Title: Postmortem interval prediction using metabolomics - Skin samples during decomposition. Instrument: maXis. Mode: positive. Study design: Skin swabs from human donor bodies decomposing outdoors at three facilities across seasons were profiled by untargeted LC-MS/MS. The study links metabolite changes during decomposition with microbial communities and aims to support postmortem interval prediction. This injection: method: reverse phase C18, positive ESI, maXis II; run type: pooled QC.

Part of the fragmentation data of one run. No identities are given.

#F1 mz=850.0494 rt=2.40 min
337.116 18
400.118 19
407.013 25
411.906 19
445.117 18
563.881 19
655.985 18
675.975 33
807.910 33
807.945 40
808.005 100
808.985 44
809.023 27
850.041 79

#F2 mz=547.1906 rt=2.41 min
133.961 12
133.976 11
233.081 9
250.876 8
259.932 10
301.134 10
321.921 6
337.101 100
338.093 30
341.213 8
365.101 9
494.908 9
508.917 8
511.170 7

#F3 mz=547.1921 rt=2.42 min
178.988 11
224.929 8
231.056 13
233.079 28
254.956 9
286.797 11
321.923 8
331.004 13
337.098 100
338.079 15
389.864 7
417.069 12
523.951 7
544.989 9

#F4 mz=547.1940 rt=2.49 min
167.033 5
231.062 8
233.081 12
244.924 5
251.112 5
256.966 9
259.933 9
312.950 6
319.943 5
336.968 6
337.103 100
338.096 15
500.831 4
515.938 6

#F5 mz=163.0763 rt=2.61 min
105.032 45
163.075 100

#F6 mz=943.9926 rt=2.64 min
217.996 12
338.115 6
369.011 9
412.758 8
452.810 7
473.165 9
565.951 15
621.940 16
622.747 12
710.812 10
862.008 15
867.985 11
940.978 11
944.004 100

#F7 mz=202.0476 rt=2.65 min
87.017 10
116.007 11
143.065 9
143.110 9
178.122 7
186.115 10
196.011 7
202.050 100

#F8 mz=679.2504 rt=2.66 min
337.048 6
337.103 55
338.109 11
339.119 3
365.036 3
365.135 100
366.141 27
367.123 2
367.146 2

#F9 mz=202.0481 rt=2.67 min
81.071 100
178.984 79

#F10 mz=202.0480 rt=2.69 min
139.967 6
160.006 17
202.050 100

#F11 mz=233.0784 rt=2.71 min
99.989 3
105.042 6
106.038 12
179.008 5
199.057 6
209.048 5
216.134 5
220.024 9
233.079 100

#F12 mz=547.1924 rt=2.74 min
131.963 9
133.970 8
160.995 7
195.109 7
232.090 11
233.065 18
234.983 8
235.058 10
238.953 9
268.976 10
337.099 100
338.112 13
526.965 8
527.503 8

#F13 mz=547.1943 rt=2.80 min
113.961 7
234.086 17
235.067 8
281.973 6
321.921 11
334.246 7
337.107 100
338.090 16
338.111 11
339.104 12
413.266 7
433.891 9
507.975 8
526.979 11

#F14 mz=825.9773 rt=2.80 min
245.887 16
337.885 12
341.918 10
342.919 20
357.913 11
420.944 11
469.956 12
482.944 12
693.935 13
695.893 12
789.940 12
821.974 13
822.047 19
825.969 100

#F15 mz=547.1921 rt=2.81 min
201.228 5
233.075 24
336.915 5
337.038 8
337.104 100
337.147 5
338.115 21
339.114 6
339.925 6
440.934 4
453.273 5
475.021 5
508.221 7
536.997 7

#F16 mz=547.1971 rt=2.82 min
133.972 11
151.965 8
151.986 11
165.018 10
233.064 35
238.952 9
251.129 9
276.105 8
336.979 17
337.106 100
338.106 42
365.143 8
378.042 8
509.973 8

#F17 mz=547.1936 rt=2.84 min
133.966 8
233.083 24
234.068 9
237.042 8
295.192 8
311.198 8
321.935 7
337.108 100
338.106 27
348.940 8
365.122 9
389.953 11
407.022 9
532.253 8

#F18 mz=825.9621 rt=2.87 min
333.896 29
337.120 24
339.211 29
377.912 25
409.922 25
447.890 28
454.902 31
485.055 27
581.910 27
657.947 25
665.956 26
693.819 33
693.944 31
825.957 100

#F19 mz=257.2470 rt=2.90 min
105.028 26
111.062 12
117.971 4
163.066 17
196.957 7
209.072 7
217.082 12
229.077 8
231.092 14
238.214 9
239.126 12
241.220 16
247.080 16
257.244 100

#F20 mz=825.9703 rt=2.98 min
245.883 27
263.867 18
265.902 17
337.100 21
337.878 18
337.907 29
454.172 19
467.961 19
527.742 16
581.917 23
693.922 24
693.978 16
822.004 23
825.964 100

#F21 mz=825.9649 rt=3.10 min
261.916 80
286.886 56
299.926 86
337.905 54
349.951 78
376.898 62
415.951 56
433.946 71
469.886 100
469.922 65
516.064 66
583.909 76
638.761 57
695.918 59

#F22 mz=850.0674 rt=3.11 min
246.910 25
248.919 13
317.931 21
337.108 18
429.962 14
492.950 13
543.969 16
563.937 17
563.978 12
622.014 16
675.967 13
676.004 18
807.992 100
847.924 12

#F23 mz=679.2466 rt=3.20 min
163.081 2
337.031 5
337.104 41
338.106 6
365.021 3
365.136 100
366.064 3
366.137 21
367.112 2
367.149 2

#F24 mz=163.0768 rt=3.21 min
103.073 21
105.033 31
107.060 15
138.984 5
163.078 100

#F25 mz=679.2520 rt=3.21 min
337.105 58
338.092 8
338.107 9
339.101 3
365.133 100
366.136 22

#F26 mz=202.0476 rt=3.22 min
87.034 14
161.088 10
177.977 11
178.971 16
186.054 8
187.129 22
202.045 100

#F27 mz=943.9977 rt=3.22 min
196.881 67
314.961 92
337.106 84
338.114 70
342.890 69
445.672 70
490.763 48
606.866 72
625.443 51
627.011 100
655.118 59
756.690 54
772.996 49
874.895 51

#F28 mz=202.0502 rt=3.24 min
119.055 12
166.096 15
167.037 14
177.959 13
179.003 15
185.049 19
187.094 23
202.048 100

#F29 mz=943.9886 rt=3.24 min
177.223 6
248.921 13
314.867 5
337.096 6
377.860 5
379.942 12
392.143 5
455.756 9
736.758 10
758.943 6
768.781 5
927.345 5
942.035 5
943.991 100

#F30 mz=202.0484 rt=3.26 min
132.921 59
135.074 90
155.979 66
167.091 100
199.030 32

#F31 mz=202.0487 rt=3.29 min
86.956 15
146.964 16
177.976 32
183.052 19
191.016 16
202.049 100

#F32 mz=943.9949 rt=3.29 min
163.036 9
337.110 7
376.970 5
428.094 7
445.106 8
447.075 5
481.985 6
516.805 6
539.004 4
573.078 8
581.263 5
643.778 5
934.418 5
943.997 100

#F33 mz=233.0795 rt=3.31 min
105.038 58
105.070 100
158.987 28
185.085 54
197.011 26
229.104 37

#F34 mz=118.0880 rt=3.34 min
76.043 26
118.086 100

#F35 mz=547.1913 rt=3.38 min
133.968 19
199.064 10
233.077 9
233.105 9
333.202 11
337.098 100
338.026 8
338.095 17
365.148 9
397.956 14
412.982 10
435.076 9
441.505 12
538.511 13

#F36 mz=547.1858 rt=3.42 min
133.963 15
224.987 5
233.075 18
326.973 6
337.109 100
338.105 7
361.924 6
384.901 5
388.913 6
393.080 5
433.938 6
462.788 4
513.154 5
525.504 6

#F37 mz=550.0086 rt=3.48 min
115.961 18
233.072 35
234.947 22
247.897 18
325.938 16
327.068 15
337.107 100
338.110 49
339.118 21
365.128 18
454.938 17
513.293 16
517.016 15
538.010 17

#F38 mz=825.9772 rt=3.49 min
261.921 18
315.847 20
320.956 17
337.103 21
338.091 25
341.018 17
387.960 22
421.987 17
499.240 17
508.985 17
587.066 17
693.958 26
822.032 19
825.966 100

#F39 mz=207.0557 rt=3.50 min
105.033 100
106.031 30
107.079 5
149.082 30
204.053 30

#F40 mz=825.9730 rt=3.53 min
245.889 17
251.858 12
338.098 13
357.864 19
357.915 17
358.889 13
359.907 15
444.895 18
445.216 12
579.210 13
581.937 20
581.978 13
824.013 15
825.970 100

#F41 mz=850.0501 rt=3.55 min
227.917 19
266.917 20
297.936 18
340.982 17
365.138 18
376.966 22
543.935 21
675.945 18
675.980 19
807.919 24
807.986 100
808.989 35
847.939 31
850.038 30

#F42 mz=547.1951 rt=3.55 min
163.083 14
200.978 7
231.100 9
233.076 7
245.933 12
336.974 9
337.109 100
338.103 22
339.120 9
353.138 7
399.119 9
498.486 12
513.531 8
545.012 7

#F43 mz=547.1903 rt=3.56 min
95.015 12
198.940 9
233.080 18
250.900 10
337.046 13
337.102 100
337.192 10
338.108 50
341.200 12
365.127 10
373.070 10
389.032 11
421.091 12
467.247 11

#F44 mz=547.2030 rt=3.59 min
131.976 13
133.970 15
197.026 12
233.079 35
296.090 12
336.985 12
337.105 100
338.063 12
338.109 15
339.050 16
339.117 22
377.123 12
526.997 14
527.466 13

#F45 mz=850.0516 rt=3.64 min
247.932 23
324.921 18
471.976 20
505.143 18
543.956 20
553.930 21
675.961 21
695.930 26
696.963 18
807.994 100
808.091 26
809.910 24
847.983 22
850.057 42

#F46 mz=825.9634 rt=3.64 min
168.947 15
300.982 13
337.052 14
357.907 14
365.090 14
365.120 24
407.055 24
421.073 18
453.909 14
517.065 18
654.308 16
661.505 13
824.041 16
825.972 100

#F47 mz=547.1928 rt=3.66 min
234.079 14
255.072 10
286.010 10
301.913 7
306.235 7
321.924 7
337.063 13
337.106 100
338.072 5
338.110 10
357.882 7
365.140 10
409.065 8
526.975 9

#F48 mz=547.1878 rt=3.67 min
134.012 11
163.075 9
229.914 11
231.049 6
271.025 9
331.206 10
337.060 31
337.101 100
338.109 47
338.898 10
342.897 9
414.982 8
419.162 9
545.012 9

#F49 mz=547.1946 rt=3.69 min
151.002 12
233.081 20
275.114 16
335.190 8
336.939 13
337.055 32
337.105 100
338.109 38
364.848 10
385.147 8
403.931 7
433.957 8
485.333 8
527.001 11

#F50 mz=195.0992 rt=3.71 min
143.972 10
195.100 100

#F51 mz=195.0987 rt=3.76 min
135.050 13
191.013 8
195.099 100

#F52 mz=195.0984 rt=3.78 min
137.094 19
141.152 9
146.971 11
160.970 10
179.074 12
195.095 100

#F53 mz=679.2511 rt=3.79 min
337.101 54
338.104 10
365.021 3
365.132 100
366.135 23
367.140 2

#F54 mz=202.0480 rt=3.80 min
87.020 16
95.087 11
149.995 8
178.984 17
185.115 11
202.048 100

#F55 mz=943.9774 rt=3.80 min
80.953 56
322.938 93
337.090 82
432.896 51
460.098 61
473.145 43
507.146 74
515.313 60
595.504 58
600.018 100
623.914 53
734.847 44
833.402 44
886.635 53

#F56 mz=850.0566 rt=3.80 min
234.961 18
243.932 17
257.944 18
299.913 22
319.906 16
335.012 16
411.940 18
439.973 17
469.011 16
501.969 22
507.014 17
807.982 100
809.011 25
850.052 59

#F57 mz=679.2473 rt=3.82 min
337.105 36
338.112 13
339.111 3
365.137 100
366.140 21
367.138 3

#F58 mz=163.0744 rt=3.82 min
105.037 100
106.080 20
119.026 18
140.979 25

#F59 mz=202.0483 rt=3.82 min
85.103 9
97.092 8
103.027 7
148.125 6
178.955 6
179.961 10
183.106 6
184.123 9
202.049 100

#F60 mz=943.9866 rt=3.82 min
234.076 7
255.121 9
304.993 8
339.108 6
365.109 6
395.071 7
515.068 5
541.062 10
645.830 6
657.900 6
664.007 9
670.799 7
834.715 7
943.995 100

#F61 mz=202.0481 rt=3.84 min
201.089 11
201.190 13
201.959 18
201.996 10
202.039 100
202.133 6

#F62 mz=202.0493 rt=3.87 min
87.039 20
109.143 4
114.954 10
125.083 10
143.996 13
153.019 13
202.047 100

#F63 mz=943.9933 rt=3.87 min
338.094 10
339.196 12
437.047 8
444.841 8
466.910 7
514.236 21
515.196 10
543.069 7
626.994 13
632.164 10
658.077 7
762.120 12
768.895 7
943.991 100

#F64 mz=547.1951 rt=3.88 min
124.025 15
133.975 10
175.994 16
231.036 11
297.010 13
325.058 10
337.026 10
337.099 100
337.987 10
338.105 40
339.096 8
355.098 8
459.093 12
513.270 12

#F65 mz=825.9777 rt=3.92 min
175.987 56
196.100 100
227.917 67
263.917 67
308.944 56
309.913 57
317.940 71
337.906 57
365.135 63
366.133 55
427.926 60
447.925 55
581.896 72
583.953 63

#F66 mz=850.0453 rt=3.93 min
175.994 26
246.930 29
254.969 20
337.079 37
383.929 23
505.945 20
638.983 24
656.012 18
675.962 28
679.970 20
807.719 30
808.004 100
808.993 34
809.037 33

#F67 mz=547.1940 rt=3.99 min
208.958 8
234.072 5
236.964 6
248.967 6
313.001 7
326.797 7
337.050 14
337.101 100
338.108 23
339.103 8
341.093 6
375.032 8
453.910 7
460.973 7

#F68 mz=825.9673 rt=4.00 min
180.933 64
248.899 57
263.913 72
299.089 61
335.905 55
337.888 100
353.876 61
365.145 53
442.127 80
447.887 67
452.028 55
469.913 93
515.034 55
581.936 89

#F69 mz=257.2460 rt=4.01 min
109.046 69
123.114 56
189.054 53
203.027 100
203.056 54
220.211 61
221.183 67
235.089 94
235.128 17
241.121 71
247.075 46
249.091 47

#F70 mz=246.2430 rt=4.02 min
88.074 9
105.008 9
111.114 7
124.083 8
136.007 10
138.137 9
149.076 4
196.146 7
203.031 5
211.144 4
227.044 6
228.222 6
238.249 2
246.240 100

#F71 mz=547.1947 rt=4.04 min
115.963 8
231.085 14
233.068 15
271.940 11
299.914 10
312.974 11
337.103 100
338.058 8
338.107 17
341.060 16
361.880 11
442.154 12
526.126 8
526.994 10

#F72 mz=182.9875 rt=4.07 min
98.975 14
131.978 13
141.937 11
159.942 11
159.969 100
160.912 18
160.964 10
160.974 17
161.978 13
177.976 13
178.983 16

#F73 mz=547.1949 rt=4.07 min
133.949 9
149.068 10
199.135 8
229.122 7
316.323 8
337.050 18
337.104 100
338.105 24
339.085 7
365.113 13
399.064 7
428.128 7
527.004 10
527.503 8

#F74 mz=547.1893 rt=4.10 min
115.950 9
182.953 9
233.077 14
234.084 9
234.105 10
247.872 9
269.164 9
337.105 100
338.108 38
367.044 10
391.081 10
401.158 9
431.944 9
454.111 9

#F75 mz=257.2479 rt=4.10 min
85.107 31
114.031 17
137.975 13
149.040 15
195.176 25
228.101 13
235.086 14
248.000 13
257.244 100

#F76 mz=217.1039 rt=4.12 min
105.035 100
118.080 84
215.027 29

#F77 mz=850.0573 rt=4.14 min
161.027 17
226.837 22
277.079 19
299.910 17
319.909 21
337.110 51
339.119 18
365.144 17
366.083 19
491.056 17
543.963 21
675.968 25
808.008 100
809.012 40

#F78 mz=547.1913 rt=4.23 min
115.958 10
233.078 21
234.033 13
234.068 8
234.090 8
245.071 8
337.076 33
337.107 100
338.084 17
338.109 14
373.007 10
381.940 12
389.050 9
454.945 6

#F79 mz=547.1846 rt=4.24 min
233.070 30
245.937 13
337.030 12
337.105 100
338.060 18
338.098 24
342.916 12
396.959 13
424.828 11
432.930 11
453.970 9
454.942 10
491.084 13
508.967 11

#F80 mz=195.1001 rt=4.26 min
105.039 11
195.101 100

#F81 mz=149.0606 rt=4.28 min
105.033 13
149.059 100

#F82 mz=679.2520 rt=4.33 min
243.091 2
337.030 3
337.102 48
338.104 5
339.111 3
365.032 4
365.135 100
366.136 19

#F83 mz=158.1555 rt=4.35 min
158.013 11
158.131 31
158.156 100

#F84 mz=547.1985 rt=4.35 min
90.973 10
131.972 8
217.066 10
228.909 10
233.084 6
234.084 11
247.102 9
337.104 100
338.057 14
338.106 26
341.921 9
366.142 11
407.043 8
506.143 7

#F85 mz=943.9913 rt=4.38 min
365.145 13
422.111 6
446.865 12
474.994 7
481.114 6
509.018 5
550.960 8
589.018 6
591.022 6
602.055 5
603.045 6
670.923 5
686.391 8
944.003 100

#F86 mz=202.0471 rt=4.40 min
95.078 10
97.995 12
154.991 10
178.963 11
202.045 100

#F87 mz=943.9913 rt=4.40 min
337.090 7
337.118 8
338.093 9
347.991 8
380.130 6
421.121 7
471.114 8
476.013 7
515.045 8
586.934 6
613.133 6
663.001 8
798.450 7
943.982 100

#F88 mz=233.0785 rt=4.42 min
105.027 100
167.018 68
183.082 63
185.021 63
186.959 63
189.091 84
197.016 72
197.126 64

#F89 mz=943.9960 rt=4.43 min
211.034 9
248.997 6
317.997 8
323.074 8
337.107 6
474.986 5
565.952 6
622.937 7
646.963 3
648.917 5
720.911 4
886.857 5
930.955 5
943.984 100

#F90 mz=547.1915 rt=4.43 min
115.967 22
133.976 22
233.083 39
297.934 13
299.931 15
320.923 17
337.048 28
337.107 100
338.106 30
357.198 14
365.131 16
411.963 13
437.261 16
453.935 16

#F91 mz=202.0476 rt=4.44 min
93.052 100
99.044 64
138.977 64
147.084 74
154.052 94
